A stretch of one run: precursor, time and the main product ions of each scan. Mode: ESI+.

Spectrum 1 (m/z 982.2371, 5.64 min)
357.2737 | 100
375.2870 | 50
358.2794 | 16
376.2921 | 14
615.3065 | 10
749.5787 | 10
359.2874 | 8
767.6015 | 7
616.3237 | 6
786.6033 | 4

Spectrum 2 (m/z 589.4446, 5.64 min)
303.1675 | 100
180.1003 | 35
468.2459 | 16
357.2746 | 5

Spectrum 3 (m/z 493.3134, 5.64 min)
180.1000 | 100
166.0858 | 77
303.1704 | 75
291.1680 | 51
126.0912 | 24
468.2444 | 23
344.1678 | 19
343.1627 | 14
167.0846 | 14
181.1030 | 12
304.1687 | 10
357.2742 | 9
127.0935 | 7
124.0776 | 7
292.1633 | 6
149.0967 | 5
168.0983 | 5
491.2953 | 5
194.0794 | 5

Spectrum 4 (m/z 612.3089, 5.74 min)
313.1490 | 100
325.1481 | 55
490.2202 | 12
303.1782 | 8
146.0526 | 7
314.1500 | 7
202.0827 | 6
214.1384 | 6
285.1331 | 6
595.4142 | 6
407.2177 | 5
141.0863 | 5
277.2231 | 5
137.0990 | 5
596.3721 | 5
383.1560 | 5
180.1041 | 5
206.1117 | 5
274.2193 | 5
290.1528 | 5
472.2945 | 5
577.3200 | 5
212.9912 | 5
151.9852 | 5
275.1339 | 5
157.1033 | 5
123.1217 | 5
185.0948 | 5

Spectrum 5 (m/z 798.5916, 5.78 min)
391.2862 | 100
392.2880 | 20
413.2686 | 18
355.2691 | 13
408.3175 | 6
409.3128 | 5
301.1713 | 5
373.2888 | 5
356.2728 | 4

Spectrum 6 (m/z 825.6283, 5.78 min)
391.2860 | 100
399.3191 | 52
382.3131 | 44
381.3154 | 40
417.3331 | 38
355.2608 | 36
392.2891 | 33
400.3328 | 30
435.3427 | 27
363.3069 | 19
299.2466 | 18
211.1484 | 13
287.1974 | 12
393.2977 | 11
255.2237 | 10
364.3060 | 9
591.3220 | 9
255.1963 | 8
313.2295 | 8
433.3221 | 8
185.1380 | 8
393.2155 | 8
373.2780 | 7
289.2190 | 7
237.1699 | 7
268.2287 | 7
272.2055 | 7
262.1216 | 7

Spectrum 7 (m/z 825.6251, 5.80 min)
399.3256 | 100
381.3130 | 79
417.3358 | 74
400.3288 | 48
435.3444 | 40
391.2858 | 38
382.3142 | 33
363.3085 | 24
418.3365 | 21
392.2900 | 18
355.2631 | 14
299.2264 | 10
436.3596 | 9
401.3430 | 9
413.2605 | 9
109.0937 | 9
159.1211 | 8
251.1830 | 8
255.2118 | 7
356.2547 | 7
271.2144 | 7
337.2491 | 7
283.2317 | 7
237.1674 | 7
433.3307 | 7
215.1807 | 6
265.2001 | 6
493.3008 | 6

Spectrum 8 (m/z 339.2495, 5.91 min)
165.0174 | 100
183.0277 | 55
166.0202 | 14
137.0266 | 7
141.0175 | 6
173.1335 | 6
243.0628 | 5
184.0398 | 4

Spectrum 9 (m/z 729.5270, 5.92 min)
339.2470 | 100
341.1372 | 63
340.2491 | 21
285.0776 | 18
337.2394 | 9
181.0817 | 8
241.2069 | 7
261.1615 | 7
299.2611 | 7
185.0837 | 7
137.0552 | 7
365.1141 | 6
415.1911 | 6
255.1071 | 5
378.2373 | 5
440.1892 | 5
295.1045 | 5
317.1322 | 5
437.2263 | 5
166.1385 | 5
237.0759 | 5
184.1036 | 5
342.1320 | 5
213.1078 | 5
180.1041 | 5
211.1682 | 5
335.2216 | 5
611.2173 | 5

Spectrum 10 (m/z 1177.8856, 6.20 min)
357.2773 | 100
375.2923 | 33
358.2815 | 29
337.2356 | 11
785.5870 | 8
786.6039 | 7
376.2815 | 7
395.1968 | 7
1148.8555 | 5
357.3843 | 4
769.3797 | 4
243.2180 | 4
1078.0342 | 4
131.0547 | 4

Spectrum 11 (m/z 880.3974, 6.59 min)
880.3959 | 100
587.2791 | 31
752.3661 | 21
820.3638 | 18
462.2018 | 16
877.4432 | 16
588.2916 | 12
133.0863 | 12
878.4633 | 11
753.3630 | 10
450.1978 | 10
821.3714 | 10
303.1655 | 8
378.2414 | 8
318.2186 | 7
372.3091 | 6
518.3136 | 6
575.2903 | 6
113.0568 | 6
397.1803 | 5
487.2055 | 5
547.3441 | 5
455.2390 | 5
464.2151 | 5
285.1222 | 5
463.1982 | 5
300.2879 | 5
438.2650 | 4

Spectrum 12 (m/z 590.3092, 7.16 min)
180.1024 | 100
299.1389 | 57
301.1551 | 56
302.1642 | 20
303.1732 | 15
181.1022 | 13
300.1373 | 12
343.1678 | 11
466.2397 | 10
277.1465 | 10
138.0920 | 7
293.1395 | 7
121.1001 | 7
329.1553 | 6
365.1380 | 6
209.0733 | 6
251.1132 | 6
464.2164 | 6
186.0614 | 6
501.2052 | 6
314.1729 | 5
330.1802 | 5
195.1766 | 5
275.1572 | 5
527.4393 | 5
576.4017 | 5
157.0928 | 5
125.0173 | 5

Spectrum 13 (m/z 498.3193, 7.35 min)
124.0389 | 100
155.0077 | 19
98.9845 | 12
125.0399 | 8
498.3123 | 8
357.2723 | 6
480.3070 | 6
205.0770 | 5

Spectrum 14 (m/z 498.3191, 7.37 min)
124.0383 | 100
155.0100 | 50
107.0848 | 12
125.0411 | 11
181.0838 | 9
357.2726 | 9
237.1142 | 9
251.1199 | 8
223.0923 | 8
81.0714 | 8
98.9823 | 8
123.0761 | 7
189.1669 | 7
197.0749 | 7
100.0510 | 7
177.1264 | 6
97.1091 | 6
235.1678 | 6
179.1060 | 6
95.0845 | 6
173.0207 | 6
295.1862 | 6
351.1606 | 5
300.1332 | 5
309.1677 | 5
195.0983 | 5
137.0540 | 5
97.0668 | 5

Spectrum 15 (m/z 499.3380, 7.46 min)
499.3380 | 100
481.3160 | 16
497.3621 | 12
335.2605 | 9
482.3412 | 9
173.1354 | 9
181.0816 | 9
351.1722 | 9
193.1227 | 9
183.1016 | 9
107.0444 | 8
177.0893 | 8
286.1513 | 8
163.1123 | 8
184.0700 | 7
151.0741 | 7
255.1107 | 7
483.3244 | 7
124.0874 | 7
195.0727 | 7
336.2406 | 7
121.1003 | 6
123.0376 | 6
353.1931 | 6
195.1007 | 6
183.0689 | 6
317.0556 | 5

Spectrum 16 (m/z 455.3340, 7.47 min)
455.3299 | 100
165.0898 | 63
115.0358 | 28
189.1606 | 13
128.0750 | 11
286.1917 | 10
339.2719 | 9
109.1020 | 9
183.0633 | 8
222.1147 | 8
171.1225 | 8
180.1357 | 8
299.2333 | 8
173.1280 | 8
234.1872 | 8
203.1765 | 8
159.1159 | 7
136.1270 | 7
145.1003 | 7
163.0702 | 7
199.1430 | 7
161.1349 | 7
279.1475 | 7
155.0897 | 7
187.1461 | 7
121.1034 | 7
215.1334 | 7
166.0568 | 7

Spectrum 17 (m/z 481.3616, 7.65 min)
165.0909 | 100
189.1671 | 20
235.1246 | 10
205.1229 | 10
93.0116 | 9
98.9840 | 9
163.0693 | 9
135.1165 | 9
189.0881 | 8
295.1527 | 8
293.1349 | 8
180.1032 | 8
223.1009 | 8
201.1230 | 8
166.0934 | 8
146.0820 | 8
175.1485 | 8
121.0645 | 8
193.0829 | 8
481.3608 | 7
209.1305 | 7
262.2139 | 7
191.0446 | 7
191.1059 | 7
391.3209 | 7
167.1695 | 7
406.2175 | 7
173.1316 | 6

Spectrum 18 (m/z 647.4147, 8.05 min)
471.3829 | 100
195.1068 | 14
472.3899 | 14
126.0211 | 11
250.1160 | 11
335.2644 | 10
181.0785 | 10
587.3876 | 10
253.1033 | 9
123.0400 | 9
165.0912 | 9
209.0801 | 9
212.0636 | 8
253.1457 | 8
337.1172 | 8
343.0139 | 8
386.2199 | 8
645.4107 | 8
283.1210 | 7
365.1317 | 7
369.1603 | 7
163.0813 | 7
146.0645 | 7
379.1336 | 7
411.2812 | 7
111.0862 | 7
183.0602 | 7
257.1951 | 7

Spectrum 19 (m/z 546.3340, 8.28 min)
375.1721 | 100
319.1097 | 42
431.2342 | 31
376.1750 | 20
377.1721 | 8
432.2386 | 8
320.1167 | 7
137.0957 | 6
263.0459 | 6
271.1169 | 6
135.1171 | 6
509.2772 | 6
543.3091 | 6
227.0912 | 5
94.0707 | 5
221.1139 | 5
349.2018 | 5
253.1367 | 5
393.1875 | 5
415.2971 | 5
238.1582 | 4
416.1920 | 4
113.0947 | 4
431.3484 | 4
128.0701 | 4
189.1567 | 4
197.0802 | 4
232.1756 | 4

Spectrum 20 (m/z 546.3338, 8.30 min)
375.1715 | 100
319.1116 | 26
431.2350 | 19
376.1708 | 18
320.1182 | 9
509.2755 | 7
100.0499 | 5
113.1211 | 5
432.2387 | 5
433.2209 | 4
151.0829 | 4
161.0994 | 4
307.1818 | 4
151.1129 | 4
448.2489 | 4

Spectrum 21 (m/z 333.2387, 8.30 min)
224.1263 | 100
195.0884 | 14
152.1044 | 12
150.0910 | 8
136.1123 | 7
194.0792 | 6

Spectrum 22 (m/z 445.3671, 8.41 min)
165.0892 | 100
166.0923 | 24
137.0944 | 14
119.0848 | 9
354.9425 | 8
144.0995 | 8
256.1250 | 6
313.1694 | 6
291.1915 | 5
253.1524 | 5
166.0499 | 5
223.0951 | 5
177.0839 | 5
181.1241 | 5
201.1718 | 5
205.0861 | 5

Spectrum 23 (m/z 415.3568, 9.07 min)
151.0770 | 100
191.1070 | 27
177.0913 | 15
192.1114 | 15
152.0785 | 15
205.1252 | 10
131.0946 | 7
163.0778 | 7
149.1350 | 6
111.0497 | 5
164.0816 | 5
123.0823 | 5
211.0952 | 5
111.1218 | 4
121.0661 | 4
185.0987 | 4

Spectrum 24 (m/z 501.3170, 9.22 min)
501.3165 | 100
183.0630 | 21
221.1123 | 12
499.3513 | 11
452.4532 | 10
123.0436 | 9
237.1006 | 8
149.1342 | 8
201.0742 | 7
166.0614 | 7
93.0694 | 7
236.1356 | 7
441.1941 | 7
125.0922 | 7
197.1135 | 7
358.2814 | 7
295.0805 | 7
399.2294 | 7
139.0695 | 6
293.1867 | 6
179.0672 | 6
263.2689 | 6
365.1530 | 6
195.0997 | 6
123.0813 | 5
333.2645 | 5

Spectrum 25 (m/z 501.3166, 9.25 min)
501.3125 | 100
239.0931 | 11
123.0421 | 10
255.1206 | 7
251.1226 | 7
239.1193 | 7
97.0641 | 6
179.0661 | 5
281.0428 | 5
335.2114 | 5
324.1796 | 5
289.0482 | 5
195.0988 | 5
265.1038 | 5
139.0403 | 5
181.1117 | 5
117.0885 | 5
253.3156 | 5
147.0792 | 5
197.0748 | 5
387.1978 | 4
121.0658 | 4
167.0672 | 4
140.0702 | 4
137.0944 | 4
149.1292 | 4
201.1252 | 4
285.1265 | 4

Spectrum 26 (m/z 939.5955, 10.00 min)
939.5963 | 100
528.2987 | 7
750.4180 | 7
582.2319 | 6
425.2150 | 5
565.2396 | 5
97.0652 | 4
209.0702 | 4
291.2148 | 4
385.1435 | 4
559.2592 | 4
482.3416 | 4
581.2426 | 4
139.1076 | 4
638.2983 | 4
693.3510 | 4
528.4140 | 4
263.1382 | 4
281.0964 | 4
385.1713 | 4
471.2287 | 4
489.2277 | 4
471.2633 | 4
412.2641 | 4
472.2294 | 4
117.0875 | 3
174.0207 | 3
355.1235 | 3

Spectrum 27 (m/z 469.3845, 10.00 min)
469.3835 | 100
181.0850 | 15
267.1132 | 8
95.0876 | 6
209.0780 | 6
323.1473 | 6
195.0918 | 6
150.0742 | 5
124.0411 | 5
137.0524 | 5
467.2548 | 5
206.1251 | 5
221.1161 | 5
180.0971 | 5
139.0672 | 5
110.1041 | 5
219.1357 | 5
237.0806 | 4
99.0813 | 4
435.1890 | 4
181.0607 | 4
83.0891 | 4
237.1259 | 4
113.0580 | 4
179.0708 | 4
225.0354 | 4
261.2194 | 4
97.0990 | 4

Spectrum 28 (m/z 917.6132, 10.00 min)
527.2925 | 100
471.2346 | 71
415.1688 | 63
637.2895 | 37
581.2316 | 36
528.2950 | 34
693.3521 | 25
472.2344 | 23
416.1784 | 21
563.2183 | 17
731.3834 | 13
732.4070 | 13
675.3510 | 12
619.2773 | 11
638.2982 | 10
582.2452 | 10
583.3497 | 9
676.3448 | 8
259.1594 | 7
749.3978 | 7
529.2969 | 7
473.2267 | 6
564.2018 | 6
750.4036 | 6
694.3376 | 6
620.3105 | 5
205.1286 | 5
417.1803 | 4

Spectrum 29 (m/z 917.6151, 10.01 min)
527.2987 | 100
471.2373 | 92
415.1743 | 89
581.2390 | 51
637.3030 | 43
528.2997 | 35
416.1774 | 27
472.2381 | 27
693.3698 | 23
582.2461 | 22
675.3514 | 20
563.2302 | 20
638.3060 | 15
619.2889 | 15
731.4210 | 14
583.3611 | 12
694.3581 | 12
749.4266 | 10
732.4041 | 9
259.1703 | 9
529.3055 | 8
620.3010 | 7
564.2302 | 6
219.1730 | 6
584.3666 | 6
639.4256 | 5
676.3591 | 5
473.2412 | 5

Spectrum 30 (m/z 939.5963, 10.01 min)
939.5947 | 100
471.2396 | 10
528.3014 | 9
527.2936 | 6
694.3881 | 6
638.3318 | 5
95.0894 | 4
582.2449 | 4
415.1647 | 4
581.2383 | 4
211.0907 | 4
750.4434 | 4
806.4720 | 3
141.1233 | 3
620.2644 | 3
416.1790 | 3
639.2921 | 3
564.2311 | 3
477.2294 | 3
529.3106 | 3
623.3182 | 3
695.3850 | 3
198.0372 | 3
417.1752 | 3
209.2034 | 3
411.1908 | 3
561.4097 | 3
249.1658 | 3

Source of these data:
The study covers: Homo sapiens, Bacteria
MS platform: Orbitrap Fusion
Preparation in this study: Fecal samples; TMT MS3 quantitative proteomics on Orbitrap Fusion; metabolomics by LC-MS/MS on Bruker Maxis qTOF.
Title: UC Severity Multiomics MSV000082094
MassIVE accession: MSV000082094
